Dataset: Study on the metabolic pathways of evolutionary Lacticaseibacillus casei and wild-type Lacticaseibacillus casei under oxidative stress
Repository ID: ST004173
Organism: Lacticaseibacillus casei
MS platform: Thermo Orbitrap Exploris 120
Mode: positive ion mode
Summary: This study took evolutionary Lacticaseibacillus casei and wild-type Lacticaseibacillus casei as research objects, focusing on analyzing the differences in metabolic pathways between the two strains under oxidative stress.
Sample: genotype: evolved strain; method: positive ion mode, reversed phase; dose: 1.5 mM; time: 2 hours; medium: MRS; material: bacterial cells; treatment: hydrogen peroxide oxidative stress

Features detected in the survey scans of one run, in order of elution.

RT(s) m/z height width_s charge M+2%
42 347.2290 6.6e6 2 - -
42 84.0808 6.6e6 3 - -
42 167.1102 6.5e6 2 - -
42 260.1241 6.4e6 2 - -
42 358.1716 6.4e6 2 - -
42 303.2027 6.4e6 2 - -
42 451.7116 5.9e6 1 2 -
42 343.1728 5.8e6 2 - -
42 391.1462 5.6e6 2 - -
42 257.1424 5.6e6 1 - -
42 328.1737 5.6e6 2 3 -
42 290.1348 5.4e6 2 - -
42 397.2198 5.4e6 2 - -
42 247.1401 5.2e6 2 - -
42 486.2307 5.1e6 2 - -
42 188.1156 5.1e6 2 - -
42 102.0914 4.8e6 2 - -
42 274.1396 4.8e6 2 - -
42 263.6527 4.8e6 2 - -
42 404.1775 4.6e6 2 - -
42 560.2311 4.6e6 2 - -
42 202.6231 4.4e6 2 - -
42 320.1455 4.1e6 2 - -
42 554.3048 4.1e6 2 - -
42 491.7573 4.1e6 1 2 -
42 329.1818 4.0e6 2 - -
42 352.6641 4.0e6 2 - -
42 166.1206 3.9e6 2 - -
42 224.1280 3.7e6 3 - -
42 395.1676 3.6e6 2 - -
42 402.1984 3.5e6 3 - -
42 375.2226 3.5e6 2 - -
42 194.6312 3.4e6 2 - -
42 334.1609 3.4e6 2 - -
42 415.1927 3.4e6 1 - -
42 374.2399 3.4e6 2 - -
42 181.1259 3.2e6 2 - -
42 409.1868 3.1e6 2 - -
42 359.1718 3.0e6 2 - -
42 243.1460 3.0e6 2 - -
42 114.5946 3.0e6 1 - -
42 434.7174 2.9e6 2 - -
42 331.2341 2.9e6 1 - -
42 209.1264 2.8e6 2 - -
42 223.6339 2.7e6 2 - -
42 194.6188 2.7e6 2 - -
42 201.6265 2.6e6 2 - -
42 216.1342 2.6e6 2 - -
42 312.1668 2.6e6 2 - -
42 334.6773 2.6e6 2 - -
42 302.1347 2.5e6 2 - -
42 202.6288 2.4e6 2 - -
42 429.2087 2.3e6 2 - -
42 436.2403 2.3e6 1 - -
42 292.1633 2.3e6 2 - -
42 163.5948 2.3e6 2 - -
42 504.7287 2.3e6 2 - -
42 199.6054 2.2e6 1 - -
42 388.2553 2.2e6 2 - -
42 232.1403 2.2e6 2 - -
42 410.1836 2.2e6 3 - -
42 457.7211 2.1e6 1 - -
42 335.1450 2.1e6 2 - -
42 231.6313 2.1e6 2 - -
42 460.7014 2.0e6 2 - -
42 178.6001 2.0e6 2 - -
42 380.1662 2.0e6 2 - -
42 222.6136 2.0e6 2 - -
42 345.2498 1.9e6 2 - -
42 252.1446 1.9e6 3 - -
42 152.0567 1.3e7 2 - -
42 388.1827 1.2e7 2 - -
42 574.2466 1.2e7 2 1 -
42 247.1288 1.1e7 2 - -
42 201.0869 1.0e7 2 - -
42 430.1932 1.0e7 2 - -
42 446.1883 8.0e6 2 - -
42 331.1613 7.9e6 2 2 -
42 230.1863 7.6e6 2 - -
42 203.1027 7.5e6 2 - -
42 236.1498 7.3e6 2 - -
42 406.2067 6.9e6 2 2 -
42 262.1395 6.7e6 2 - -
42 310.1765 6.4e6 1 - -
42 445.2044 6.3e6 2 - -
42 414.1975 6.2e6 3 - -
42 522.1864 6.1e6 2 - -
42 641.3366 5.9e6 2 - -
42 303.1665 5.7e6 2 - -
42 313.1747 5.6e6 2 - -
42 361.1717 5.6e6 2 - -
42 372.1881 5.5e6 3 - -
42 275.1714 5.3e6 2 - -
42 428.2618 5.3e6 2 - -
42 148.0968 5.0e6 3 - -
42 558.2515 5.0e6 2 2 -
42 174.1125 4.6e6 2 - -
42 347.1559 4.5e6 3 - -
42 289.1513 4.5e6 2 - -
42 544.2725 4.5e6 2 - -
42 338.1828 4.4e6 2 - -
42 112.0869 4.2e6 2 - -
42 517.2249 4.2e6 2 - -
42 315.6552 4.2e6 1 - -
42 485.3082 4.1e6 1 - -
42 305.1344 4.0e6 2 - -
42 264.6606 4.0e6 2 - -
42 299.1715 4.0e6 2 - -
42 345.2245 3.9e6 2 - -
42 570.3002 3.9e6 2 - -
42 767.4055 3.7e6 2 - -
42 472.2026 3.7e6 2 - -
42 188.1211 3.6e6 2 - -
42 389.2392 3.6e6 2 - -
42 403.2302 3.4e6 2 - -
42 376.1827 3.1e6 2 - -
42 383.6957 3.0e6 2 - -
42 181.1080 2.9e6 3 - -
42 375.2359 2.7e6 1 - -
42 387.1865 2.7e6 2 - -
42 375.1878 2.6e6 2 - -
42 542.2571 2.6e6 2 - -
42 689.2723 2.6e6 2 - -
42 186.0872 2.5e6 2 - -
42 682.3633 2.5e6 2 - -
42 356.1930 2.5e6 1 - -
42 602.2409 2.4e6 2 - -
42 359.1921 2.3e6 1 - -
42 495.2165 2.3e6 2 - -
42 359.1561 2.3e6 2 - -
42 384.1885 2.3e6 2 - -
42 521.2207 2.1e6 2 - -
42 516.2418 2.1e6 2 - -
42 552.7506 2.0e6 1 - -
42 180.1237 2.0e6 1 - -
42 476.1983 1.9e6 2 - -
42 333.1771 1.9e6 3 - -
42 360.1879 1.9e6 2 - -
42 662.3188 1.9e6 1 - -
42 419.1768 1.9e6 2 - -
42 73.0842 1.5e7 2 - -
42 175.1079 1.4e7 4 1 -
42 170.0812 1.2e7 2 - -
42 189.1234 1.1e7 2 - -
42 162.0761 7.2e6 2 - -
42 246.1450 7.1e6 2 - -
42 364.0653 5.4e6 3 - -
42 501.2302 5.1e6 2 - -
42 471.2927 4.3e6 2 - -
42 231.0976 3.8e6 2 - -
42 137.0459 3.8e6 2 - -
42 345.1773 3.4e6 3 - -
42 385.1952 3.2e6 3 - -
42 490.2139 3.0e6 2 - -
42 294.1185 2.9e6 2 - -
42 180.1363 2.8e6 2 - -
42 326.1822 2.7e6 2 - -
42 687.2950 2.2e6 2 1 -
42 526.2620 2.1e6 2 - -
42 418.1930 2.1e6 2 - -
42 519.2047 2.1e6 3 - -
42 377.1667 2.0e6 2 - -
42 473.7151 2.0e6 2 2 -
42 147.5942 2.0e6 1 - -
43 607.7732 3.3e6 2 - -
43 237.1344 2.7e6 3 - -
43 247.1765 2.1e6 3 - -
43 171.0764 2.3e6 4 - -
43 470.2359 4.4e6 4 2 -
44 208.0638 1.9e6 4 - -
44 213.1233 8.7e6 2 - -
44 158.0924 8.0e6 2 - -
44 304.1506 3.4e6 3 - -
45 104.1070 9.7e6 4 1 -
45 226.1550 9.3e6 3 1 -
45 176.1222 3.3e6 7 - -
45 422.2498 2.6e6 2 1 -
45 414.0455 1.9e6 3 1 -
45 266.1234 1.0e7 4 1 -
45 166.0533 9.1e6 4 1 -
45 203.0526 8.9e6 4 1 -
45 315.1663 6.5e6 4 1 -
45 234.0972 3.2e6 4 - -
45 182.0482 3.1e6 6 1 -
45 332.9673 2.2e6 3 - -
45 194.1175 2.0e6 4 - -
45 342.1396 4.8e6 5 1 -
45 219.1339 3.9e6 3 - -
45 252.1078 3.3e6 5 - -
45 310.1134 3.6e6 5 1 -
46 365.1055 2.5e6 4 - -
46 261.0370 2.0e6 7 - -
46 382.0194 1.9e6 6 - -
46 344.1340 4.8e6 7 - -
46 426.0087 2.8e6 6 - -
46 260.1605 3.7e6 4 1 -
47 384.2063 2.2e6 5 - -
48 230.9901 9.2e6 5 1 7
48 427.0167 2.3e6 6 - -
48 124.0393 9.0e6 4 1 -
48 325.0433 3.4e6 3 - -
48 437.9727 2.9e6 5 - -
49 242.9824 5.2e6 7 - -
50 89.5068 1.4e7 7 - -
50 287.9801 5.1e6 6 1 -
51 233.9820 2.8e6 5 - -
51 81.5206 2.0e6 16 - -
51 335.9774 1.9e6 3 - -
52 110.0200 4.2e6 12 - -
52 111.0202 2.4e6 12 - -
54 172.9770 2.7e6 14 - -
54 208.6161 2.3e6 2 2 -
54 98.5120 7.2e6 4 - -
54 324.0591 1.0e7 2 1 2
54 158.9613 3.9e6 3 - -
54 90.5069 2.8e6 9 - -
54 112.0505 2.8e6 2 - -
54 99.5122 2.3e6 8 - -
54 135.0840 2.2e6 2 - -
54 186.9562 2.0e6 3 - -
54 113.9637 2.0e6 8 - -
55 136.0617 1.2e7 1 1 -
55 152.0567 8.6e6 3 - -
55 141.9586 4.7e6 7 - -
55 182.9851 4.4e6 8 1 -
55 264.1077 3.1e6 2 1 -
55 130.6021 1.9e6 4 - -
55 244.0927 4.5e6 3 1 -
55 217.1291 3.9e6 2 - -
55 305.1344 3.8e6 2 - -
55 274.1872 2.9e6 2 - -
56 130.0862 1.3e7 2 - -
56 248.1241 2.1e6 2 - -
56 233.1132 6.5e6 2 1 -
56 310.1132 4.3e6 1 - -
56 203.1026 4.2e6 2 - -
56 373.1715 3.6e6 2 - -
56 363.1511 3.5e6 3 - -
56 146.0924 2.9e6 2 - -
56 381.1506 2.6e6 2 - -
56 349.0541 2.3e6 2 - -
56 228.0979 2.2e6 2 - -
56 189.0869 2.1e6 2 - -
56 260.1240 1.9e6 3 - -
56 187.0713 1.4e7 2 - -
56 210.0608 1.3e7 2 - -
56 286.1507 1.3e7 2 1 11
56 330.0598 1.3e7 2 1 -
56 294.1183 1.2e7 2 1 -
56 175.0237 1.1e7 2 - -
56 388.1826 1.1e7 2 1 -
56 307.0327 1.1e7 2 - -
56 258.1085 1.0e7 2 - -
56 245.0768 1.0e7 2 1 -
56 231.0975 9.9e6 2 - -
56 274.0922 8.8e6 2 1 -
56 171.0764 8.5e6 1 - -
56 147.0288 8.5e6 2 - -
56 343.1612 8.3e6 2 1 -
56 116.0706 8.3e6 7 - -
56 189.1233 7.6e6 2 - -
56 420.1723 7.3e6 2 1 -
56 310.1763 7.1e6 2 1 -
56 217.0818 6.8e6 2 - -
56 574.2466 6.6e6 2 1 -
56 228.1454 6.1e6 2 - -
56 176.0917 6.1e6 2 - -
56 522.1864 6.0e6 2 1 -
56 446.1882 6.0e6 2 1 -
56 249.1450 5.9e6 3 - -
56 213.0158 5.9e6 2 - -
56 320.1453 5.7e6 2 1 -
56 332.0755 5.5e6 2 - -
56 272.6395 5.0e6 2 2 -
56 445.2040 4.9e6 2 - -
56 291.4788 4.8e6 1 3 -
56 200.6187 4.7e6 2 - -
56 354.0965 4.6e6 1 - -
56 208.0638 4.6e6 2 - -
56 307.0833 4.6e6 2 2 -
56 227.0662 4.6e6 1 - -
56 144.6051 4.5e6 1 - -
56 144.0655 4.4e6 2 - -
56 319.1612 4.3e6 2 - -
56 195.1233 4.1e6 2 - -
56 130.0975 4.0e6 2 - -
56 462.1830 4.0e6 2 - -
56 157.0132 3.9e6 1 - -
56 169.0607 3.7e6 1 - -
56 519.2046 3.6e6 2 - -
56 139.0026 3.6e6 1 - -
56 347.2290 3.5e6 2 - -
56 376.1828 3.4e6 2 - -
56 321.0929 3.4e6 1 - -
56 162.0761 3.2e6 2 - -
56 303.2026 3.2e6 2 - -
56 255.4609 3.2e6 2 - -
56 333.2133 3.1e6 2 - -
56 358.1718 3.1e6 2 - -
56 352.6641 3.1e6 2 - -
56 247.1404 3.0e6 2 - -
56 517.2253 3.0e6 2 - -
56 538.2174 3.0e6 2 2 -
56 688.1011 2.9e6 1 - -
56 416.1960 2.8e6 2 2 -
56 436.7146 2.8e6 2 2 -
56 302.1349 2.7e6 2 - -
56 216.1230 2.7e6 4 - -
56 397.2201 2.6e6 2 - -
56 515.1384 2.6e6 2 - -
56 432.1723 2.6e6 2 - -
56 238.6178 2.6e6 2 - -
56 427.7092 2.4e6 3 2 -
56 435.1719 2.4e6 2 - -
56 242.1498 2.3e6 4 - -
56 409.1845 2.3e6 2 - -
56 292.1499 2.2e6 1 - -
56 333.1407 2.2e6 2 - -
56 269.1133 2.1e6 2 - -
56 331.2089 2.1e6 2 - -
56 190.1073 2.1e6 2 - -
56 145.1085 2.0e6 2 - -
56 391.1461 2.0e6 2 - -
56 274.1032 2.0e6 2 - -
56 395.1673 2.0e6 1 - -
56 275.1350 1.9e6 2 - -
56 318.1296 1.9e6 2 - -
56 111.0077 1.9e6 1 - -
56 493.1776 1.9e6 1 - -
57 301.1505 1.4e7 2 1 -
57 246.1449 1.3e7 2 1 -
57 285.6534 1.3e7 2 - -
57 244.1290 1.3e7 2 - -
57 262.1395 1.2e7 2 1 -
57 303.1664 8.5e6 2 1 -
57 193.0342 8.5e6 2 - -
57 259.1288 6.8e6 2 - -
57 159.1128 6.7e6 2 - -
57 430.1932 6.5e6 2 - -
57 331.1613 6.4e6 2 2 -
57 560.2311 5.1e6 2 - -
57 174.1125 5.0e6 2 - -
57 277.0853 4.7e6 2 - -
57 174.1181 4.7e6 2 - -
57 230.1862 4.5e6 2 - -
57 334.1610 4.3e6 2 - -
57 372.1878 4.2e6 3 - -
57 347.1558 4.1e6 3 - -
57 556.0925 3.9e6 2 - -
57 521.2208 3.7e6 2 - -
57 167.1102 3.7e6 2 - -
57 257.1423 3.5e6 2 - -
57 356.6906 3.5e6 2 2 -
57 289.1509 3.4e6 2 - -
57 188.1156 3.3e6 2 - -
57 337.1604 3.2e6 3 - -
57 216.6261 3.1e6 2 - -
57 189.0983 3.1e6 2 - -
57 274.1395 2.9e6 2 - -
57 404.1774 2.8e6 2 - -
57 359.1561 2.6e6 4 - -
57 163.5948 2.6e6 2 - -
57 343.1727 2.6e6 2 - -
57 333.1771 2.6e6 2 - -
57 166.1206 2.5e6 2 - -
57 188.1211 2.4e6 2 - -
57 166.0723 2.3e6 2 - -
57 268.1028 2.3e6 2 - -
57 631.0079 2.2e6 2 - -
57 300.1192 2.2e6 2 - -
57 602.2417 2.0e6 3 - -
57 256.6448 2.0e6 2 - -
57 308.0211 2.0e6 2 - -
57 176.0554 2.0e6 2 - -
57 178.5999 1.9e6 2 - -
57 472.2144 1.9e6 2 - -
57 418.1932 1.9e6 3 - -
57 250.1284 1.9e6 2 - -
57 437.9725 1.4e7 3 - -
57 217.1182 1.2e7 4 1 -
57 153.0407 1.1e7 2 - -
57 287.9801 9.6e6 3 1 17
57 476.1988 6.4e6 2 1 -
57 245.1131 5.5e6 3 - -
57 227.1026 5.4e6 3 - -
57 317.2184 4.7e6 2 - -
57 230.1135 4.4e6 2 - -
57 269.1607 4.1e6 2 - -
57 410.1831 3.4e6 2 - -
57 338.1825 3.4e6 2 - -
57 351.1762 2.8e6 3 - -
57 263.6527 2.7e6 2 - -
57 187.6235 2.4e6 2 - -
57 236.1156 2.2e6 2 - -
57 186.1181 2.1e6 1 - -
57 277.6559 2.1e6 2 - -
57 361.1719 8.4e6 3 1 -
57 158.0924 7.8e6 2 - -
57 329.1819 2.1e6 3 - -
57 322.0771 2.7e6 2 - -
